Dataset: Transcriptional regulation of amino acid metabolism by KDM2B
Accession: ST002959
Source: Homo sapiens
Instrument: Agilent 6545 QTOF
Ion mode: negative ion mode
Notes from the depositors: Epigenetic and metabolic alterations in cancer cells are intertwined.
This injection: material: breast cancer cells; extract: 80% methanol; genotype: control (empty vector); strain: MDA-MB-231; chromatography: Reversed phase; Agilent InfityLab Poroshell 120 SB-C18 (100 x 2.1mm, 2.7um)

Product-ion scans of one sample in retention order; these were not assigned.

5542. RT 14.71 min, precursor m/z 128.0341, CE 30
50.6250 | 24
52.6790 | 22
54.1590 | 22
54.3349 | 22
70.4615 | 100
97.7226 | 28
128.0344 | 47

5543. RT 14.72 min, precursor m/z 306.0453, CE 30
130.0165 | 15
131.0122 | 20
145.0284 | 4
173.0268 | 15
174.0242 | 100
175.0192 | 98
218.0310 | 4
244.0291 | 15
245.0216 | 8
261.0396 | 6
262.0384 | 20
263.0351 | 10
264.9882 | 4
266.9861 | 9
287.0395 | 24
288.0334 | 68
289.0320 | 26
306.0481 | 4

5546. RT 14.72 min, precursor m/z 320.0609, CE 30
130.0152 | 19
131.0123 | 37
174.0243 | 100
175.0194 | 94
188.0394 | 48
189.0355 | 45
214.9942 | 16
244.0257 | 18
254.9865 | 21
260.9956 | 13
276.0550 | 20
278.9886 | 26
280.9838 | 13
288.0338 | 35
298.9917 | 14
301.0570 | 24
302.0493 | 80
303.0487 | 32

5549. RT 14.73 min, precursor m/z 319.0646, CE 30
130.0167 | 26
131.0123 | 16
173.0266 | 37
174.0238 | 100
175.0193 | 47
188.0391 | 49
189.0363 | 24
214.9912 | 27
232.9857 | 16
244.0293 | 16
258.0454 | 15
276.0550 | 15
278.9856 | 39
287.0396 | 35
288.0338 | 27
298.9917 | 35
301.0563 | 51
302.0490 | 41

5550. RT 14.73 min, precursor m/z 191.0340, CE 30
58.9932 | 13
87.9238 | 5
102.9472 | 100
103.9191 | 5
105.0159 | 4
111.0075 | 3
130.0166 | 6
146.9373 | 34
170.9858 | 4

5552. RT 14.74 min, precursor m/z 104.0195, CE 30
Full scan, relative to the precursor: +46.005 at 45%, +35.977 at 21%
70.4727 | 100
95.5176 | 25

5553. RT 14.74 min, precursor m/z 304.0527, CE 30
130.0161 | 16
131.0123 | 10
145.0284 | 9
172.0296 | 13
173.0268 | 91
174.0241 | 100
175.0193 | 16
216.9904 | 10
220.9830 | 10
243.0308 | 12
244.9830 | 9
258.0454 | 9
260.0464 | 9
261.0441 | 18
264.9883 | 14
282.9824 | 10
286.0412 | 48
287.0390 | 71

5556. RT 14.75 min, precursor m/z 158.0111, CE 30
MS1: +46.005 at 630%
102.9878 | 7
114.9874 | 8
129.0197 | 11
130.0166 | 97
131.0123 | 100
158.0106 | 20

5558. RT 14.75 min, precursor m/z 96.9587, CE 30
78.9574 | 87
79.9556 | 4
96.9584 | 100

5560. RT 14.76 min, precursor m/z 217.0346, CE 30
85.0125 | 1
86.0085 | 7
87.0050 | 6
130.0152 | 1
131.0123 | 1
143.0348 | 1
144.0315 | 3
171.0303 | 4
172.0272 | 10
176.9971 | 1
197.0032 | 1
199.0250 | 2
200.0197 | 4
217.0329 | 100

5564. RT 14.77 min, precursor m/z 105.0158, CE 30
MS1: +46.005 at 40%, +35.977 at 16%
54.7760 | 37
55.4916 | 31
57.7979 | 33
65.0022 | 38
66.5622 | 35
70.9964 | 100
72.9916 | 43
73.3568 | 33
97.7162 | 49

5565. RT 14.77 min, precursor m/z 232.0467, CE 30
86.0085 | 3
87.0052 | 5
99.9246 | 3
101.0209 | 3
102.0036 | 3
102.9997 | 1
115.9197 | 3
116.9273 | 1
143.9510 | 1
144.9225 | 1
187.0435 | 2
190.9915 | 1
192.9924 | 1
200.0194 | 1
204.9881 | 1
214.0376 | 1
218.9223 | 1
232.0474 | 100

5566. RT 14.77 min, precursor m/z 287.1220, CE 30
59.0125 | 4
116.9945 | 1
129.0198 | 1
130.0166 | 1
143.0348 | 1
144.0314 | 1
170.9391 | 1
177.8534 | 1
182.9855 | 2
198.9984 | 1
202.9929 | 2
206.9874 | 1
220.9830 | 1
223.0002 | 1
226.9950 | 2
246.9993 | 2
266.9875 | 8
287.1234 | 100

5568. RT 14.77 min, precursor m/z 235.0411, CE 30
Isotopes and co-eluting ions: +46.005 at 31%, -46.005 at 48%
89.0042 | 10
102.0036 | 17
102.9997 | 100
104.0196 | 7
105.0158 | 6
131.0123 | 10
150.9999 | 8
159.0065 | 17
173.0270 | 9
174.0243 | 16
188.0391 | 25
189.0363 | 60
191.0165 | 6
194.9862 | 10
214.9943 | 27
217.0360 | 44
218.0312 | 72
235.0434 | 13

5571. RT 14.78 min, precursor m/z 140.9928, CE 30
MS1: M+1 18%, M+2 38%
51.4719 | 60
53.7265 | 46
54.7525 | 54
71.6828 | 100
89.7664 | 58
92.1440 | 52
135.7587 | 49

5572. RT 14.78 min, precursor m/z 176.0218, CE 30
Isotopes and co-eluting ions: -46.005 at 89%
92.9946 | 18
96.1324 | 3
111.0041 | 4
113.0003 | 19
114.9828 | 3
118.9649 | 16
130.0167 | 7
131.0137 | 10
146.9609 | 100
147.9630 | 6
154.9915 | 7
160.9758 | 11
173.1609 | 3
176.0206 | 9

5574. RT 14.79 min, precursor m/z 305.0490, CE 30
129.0198 | 4
130.0165 | 16
131.0120 | 11
145.0284 | 4
173.0268 | 39
174.0241 | 100
175.0191 | 45
220.9830 | 6
243.0307 | 11
244.0290 | 8
244.9824 | 8
261.0430 | 11
262.0387 | 17
264.9903 | 8
284.9978 | 5
286.0415 | 14
287.0392 | 50
288.0334 | 40

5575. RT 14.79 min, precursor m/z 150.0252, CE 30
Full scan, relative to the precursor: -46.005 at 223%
72.9609 | 5
78.9987 | 6
104.0196 | 58
105.0157 | 100
119.0744 | 4
130.0163 | 35
131.0123 | 46

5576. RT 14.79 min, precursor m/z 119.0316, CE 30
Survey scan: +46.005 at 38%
53.9341 | 77
56.5167 | 79
60.8720 | 97
67.7064 | 100
72.1060 | 99
73.1961 | 82

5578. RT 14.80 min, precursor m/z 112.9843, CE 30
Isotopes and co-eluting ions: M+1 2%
68.9943 | 100

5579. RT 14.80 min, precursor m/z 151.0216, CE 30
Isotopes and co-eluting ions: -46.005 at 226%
84.0059 | 4
104.0196 | 17
105.0159 | 100
116.8399 | 4
130.0153 | 13
131.0124 | 37
151.0193 | 6

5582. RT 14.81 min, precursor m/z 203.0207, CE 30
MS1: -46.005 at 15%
129.0198 | 8
130.0166 | 18
157.0152 | 38
158.0108 | 100

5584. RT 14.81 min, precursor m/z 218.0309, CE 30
86.0083 | 3
87.0051 | 7
131.0123 | 1
144.0309 | 2
145.0284 | 1
171.0302 | 1
172.0274 | 7
173.0245 | 6
200.0196 | 3
201.0159 | 2
218.0310 | 100

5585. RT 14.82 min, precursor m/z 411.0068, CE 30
410.9872 | 100
411.9928 | 12
692.1705 | 11
859.2030 | 12
1266.9088 | 11
2348.7507 | 11
3095.9062 | 13

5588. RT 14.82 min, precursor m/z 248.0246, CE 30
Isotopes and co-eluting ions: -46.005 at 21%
103.0008 | 14
130.0166 | 12
131.0123 | 11
156.0123 | 5
173.0269 | 20
174.0240 | 75
175.0191 | 53
184.0016 | 10
201.0223 | 18
202.0195 | 100
203.0146 | 59
217.0353 | 20
218.0310 | 70
219.0263 | 35
220.0295 | 16
221.0266 | 6
226.9918 | 7
228.9901 | 9

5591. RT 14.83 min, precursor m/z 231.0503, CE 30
86.0085 | 5
87.0050 | 5
99.9245 | 5
101.0209 | 2
102.0036 | 1
115.9193 | 4
116.9273 | 1
130.9910 | 1
143.9511 | 1
144.9225 | 2
171.0048 | 1
175.9409 | 1
182.9855 | 1
187.8708 | 2
190.9915 | 2
200.0194 | 1
210.9992 | 3
231.0515 | 100

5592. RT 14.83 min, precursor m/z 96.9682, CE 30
70.8655 | 5
78.9574 | 100
79.9556 | 5

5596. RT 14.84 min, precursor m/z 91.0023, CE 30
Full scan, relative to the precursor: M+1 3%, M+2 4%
72.9703 | 100
88.5907 | 86

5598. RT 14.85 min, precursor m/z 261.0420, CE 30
129.0198 | 26
130.0166 | 100
131.0122 | 60
217.0358 | 16
218.0309 | 25
219.0267 | 4
243.0304 | 10
244.0291 | 9
261.0433 | 9

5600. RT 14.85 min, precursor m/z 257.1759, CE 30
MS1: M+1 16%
195.1748 | 30
213.1848 | 3
216.9904 | 4
236.9968 | 3
239.1641 | 73
240.1669 | 7
257.1748 | 100

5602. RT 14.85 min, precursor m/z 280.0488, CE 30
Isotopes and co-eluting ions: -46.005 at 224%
118.1408 | 10
130.0165 | 87
131.0119 | 100
148.0262 | 32
149.0234 | 64
173.7937 | 10
192.9899 | 11
217.0359 | 18
218.0309 | 78
219.0269 | 36
221.0048 | 14
238.9958 | 14
240.9882 | 14
262.0386 | 17

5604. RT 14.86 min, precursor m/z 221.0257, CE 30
89.0037 | 19
92.9947 | 3
103.9190 | 3
130.0152 | 5
131.0124 | 15
145.0284 | 7
154.9915 | 7
174.0242 | 39
175.0192 | 100
176.0184 | 8
180.9899 | 3
185.8742 | 8
191.0140 | 7

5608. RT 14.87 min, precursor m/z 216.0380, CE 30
59.0125 | 2
65.0564 | 1
81.9471 | 1
85.0125 | 3
86.0084 | 10
87.0051 | 4
95.0201 | 1
113.0031 | 1
130.0166 | 1
133.0090 | 1
143.0348 | 3
152.9959 | 2
171.0302 | 10
173.0442 | 1
197.0032 | 1
198.0274 | 1
199.0225 | 6
216.0385 | 100

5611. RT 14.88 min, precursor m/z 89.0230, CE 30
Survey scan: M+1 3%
61.0743 | 7
61.5873 | 6
67.5223 | 7
72.6210 | 8
89.0233 | 100

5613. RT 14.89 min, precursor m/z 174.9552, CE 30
118.9647 | 9
146.9608 | 100
154.9915 | 5
160.9760 | 9
174.9551 | 12

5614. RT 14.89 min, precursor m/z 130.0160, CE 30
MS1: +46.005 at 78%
62.1978 | 90
72.9727 | 100
90.5443 | 95
104.1676 | 95
108.1709 | 98

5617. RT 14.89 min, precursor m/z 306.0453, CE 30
130.0165 | 13
131.0124 | 19
145.0284 | 3
173.0267 | 15
174.0242 | 86
175.0193 | 100
218.0310 | 4
244.0294 | 9
245.0230 | 4
261.0396 | 5
262.0387 | 18
263.0356 | 8
266.9866 | 9
287.0394 | 25
288.0335 | 63
289.0330 | 25
306.0481 | 3

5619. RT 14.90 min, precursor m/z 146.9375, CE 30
53.6638 | 20
61.2022 | 22
65.3606 | 20
70.3850 | 100
87.9238 | 20
102.9472 | 43

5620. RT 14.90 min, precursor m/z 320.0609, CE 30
130.0167 | 25
131.0123 | 36
174.0243 | 87
175.0192 | 100
188.0391 | 53
189.0360 | 45
204.9881 | 13
214.9942 | 18
236.9934 | 15
240.9917 | 13
276.0550 | 20
278.9842 | 16
280.9838 | 12
288.0325 | 39
289.0333 | 20
301.0502 | 39
302.0496 | 95
303.0487 | 17

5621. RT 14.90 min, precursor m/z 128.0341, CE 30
58.6708 | 40
59.9360 | 44
64.6670 | 45
69.6462 | 50
85.2897 | 54
111.4682 | 42
128.0344 | 100

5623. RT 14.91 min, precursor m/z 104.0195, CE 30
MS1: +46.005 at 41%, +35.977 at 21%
54.8896 | 23
69.1118 | 20
70.3897 | 100
83.5014 | 21

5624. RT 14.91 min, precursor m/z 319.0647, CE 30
130.0152 | 32
131.0123 | 21
171.1385 | 41
173.0270 | 36
174.0244 | 100
175.0193 | 41
187.0431 | 25
188.0396 | 62
189.0363 | 23
214.9942 | 27
244.0293 | 24
275.0573 | 20
278.9886 | 36
287.0395 | 36
288.0338 | 27
298.9917 | 30
301.0524 | 64
302.0518 | 53

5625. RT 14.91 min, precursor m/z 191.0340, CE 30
58.9933 | 13
87.9237 | 5
102.9472 | 100
103.9191 | 4
105.0158 | 3
111.0070 | 4
130.0166 | 6
146.9372 | 32
170.9874 | 4

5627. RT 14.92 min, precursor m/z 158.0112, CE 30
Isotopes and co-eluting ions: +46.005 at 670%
92.9947 | 3
102.9868 | 6
105.0158 | 4
114.9874 | 8
129.0197 | 9
130.0166 | 91
131.0122 | 100
158.0107 | 26

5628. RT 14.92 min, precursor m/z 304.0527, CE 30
129.0198 | 9
130.0166 | 21
131.0123 | 11
144.0314 | 12
154.9915 | 9
172.0295 | 18
173.0271 | 85
174.0242 | 100
175.0191 | 22
243.0308 | 15
244.9830 | 9
258.0454 | 7
260.0464 | 10
261.0404 | 24
264.9923 | 12
282.9824 | 11
286.0417 | 45
287.0399 | 69

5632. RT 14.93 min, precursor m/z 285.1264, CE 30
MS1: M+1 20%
59.0125 | 2
72.9089 | 2
78.0967 | 2
78.9575 | 33
93.0329 | 8
157.0077 | 3
173.0009 | 9
178.9927 | 2
181.0061 | 2
216.9874 | 2
244.9815 | 7
264.9875 | 8
285.1257 | 100

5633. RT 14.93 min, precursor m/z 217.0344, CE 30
86.0085 | 6
87.0049 | 7
99.9243 | 1
130.0152 | 1
130.8560 | 1
133.0090 | 1
143.0348 | 1
144.0313 | 4
152.9959 | 1
171.0302 | 4
172.0273 | 12
197.0005 | 1
199.0226 | 2
200.0194 | 4
217.0329 | 100

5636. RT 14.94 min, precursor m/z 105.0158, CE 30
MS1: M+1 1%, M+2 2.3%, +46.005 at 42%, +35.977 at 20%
70.7615 | 100
74.9280 | 36
88.4493 | 33
105.0158 | 33

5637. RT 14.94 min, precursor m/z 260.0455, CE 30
128.0233 | 4
129.0198 | 60
130.0166 | 100
131.0123 | 29
216.0384 | 9
217.0329 | 26
218.0311 | 10
242.0346 | 7
243.0309 | 14
260.0465 | 9

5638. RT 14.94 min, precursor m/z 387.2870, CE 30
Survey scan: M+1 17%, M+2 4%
75.0074 | 10
81.0663 | 7
102.0545 | 100
111.9958 | 6
216.9874 | 8
243.0056 | 15
254.9826 | 9
263.0109 | 14
282.9824 | 12
283.2761 | 9
296.0131 | 7
297.2925 | 6
306.9796 | 9
313.7470 | 7
326.9869 | 11
346.9901 | 20
352.1916 | 8
366.9855 | 27

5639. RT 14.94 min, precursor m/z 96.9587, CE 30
78.9574 | 100
79.9556 | 6
96.9584 | 94

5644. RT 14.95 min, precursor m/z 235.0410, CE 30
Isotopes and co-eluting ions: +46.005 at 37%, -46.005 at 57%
89.0042 | 9
102.0034 | 23
103.0006 | 100
104.0196 | 7
150.9999 | 5
158.0108 | 5
159.0082 | 21
166.9917 | 5
173.0270 | 5
174.0243 | 17
175.0193 | 6
188.0388 | 24
189.0358 | 58
191.0140 | 5
194.9862 | 11
214.9941 | 22
217.0328 | 41
218.0310 | 67

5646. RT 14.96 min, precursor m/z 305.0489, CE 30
129.0198 | 5
130.0152 | 16
131.0123 | 13
173.0270 | 34
174.0243 | 100
175.0193 | 52
216.9904 | 5
220.9830 | 4
243.0308 | 7
244.0293 | 6
244.9822 | 8
261.0433 | 10
262.0383 | 13
264.9876 | 9
284.9978 | 4
286.0415 | 13
287.0394 | 48
288.0335 | 43

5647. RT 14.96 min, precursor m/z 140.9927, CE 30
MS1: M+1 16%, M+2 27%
71.6822 | 100
75.5719 | 49
123.7336 | 62

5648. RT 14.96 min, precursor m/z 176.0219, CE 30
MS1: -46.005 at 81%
92.9939 | 17
111.0041 | 4
113.0010 | 17
118.9648 | 15
130.0152 | 7
131.0137 | 8
133.0061 | 3
146.9593 | 100
147.9630 | 4
154.9915 | 5
160.9758 | 9
176.0206 | 10

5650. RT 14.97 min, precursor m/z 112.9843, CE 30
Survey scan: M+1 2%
68.9942 | 100
112.9848 | 4

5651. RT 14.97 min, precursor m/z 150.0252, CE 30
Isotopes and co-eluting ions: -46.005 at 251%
104.0195 | 60
105.0158 | 100
130.0167 | 35
131.0122 | 54

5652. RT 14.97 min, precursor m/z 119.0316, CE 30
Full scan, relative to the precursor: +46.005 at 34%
59.7398 | 61
65.1321 | 66
66.5463 | 56
71.5012 | 100
73.7901 | 68
113.4121 | 64

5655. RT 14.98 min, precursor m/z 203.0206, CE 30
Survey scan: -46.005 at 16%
129.0198 | 7
130.0166 | 18
157.0152 | 36
158.0108 | 100

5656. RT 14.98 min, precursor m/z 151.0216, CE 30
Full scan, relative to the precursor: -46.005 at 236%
79.9868 | 3
104.0196 | 13
105.0156 | 100
130.0167 | 9
131.0122 | 40
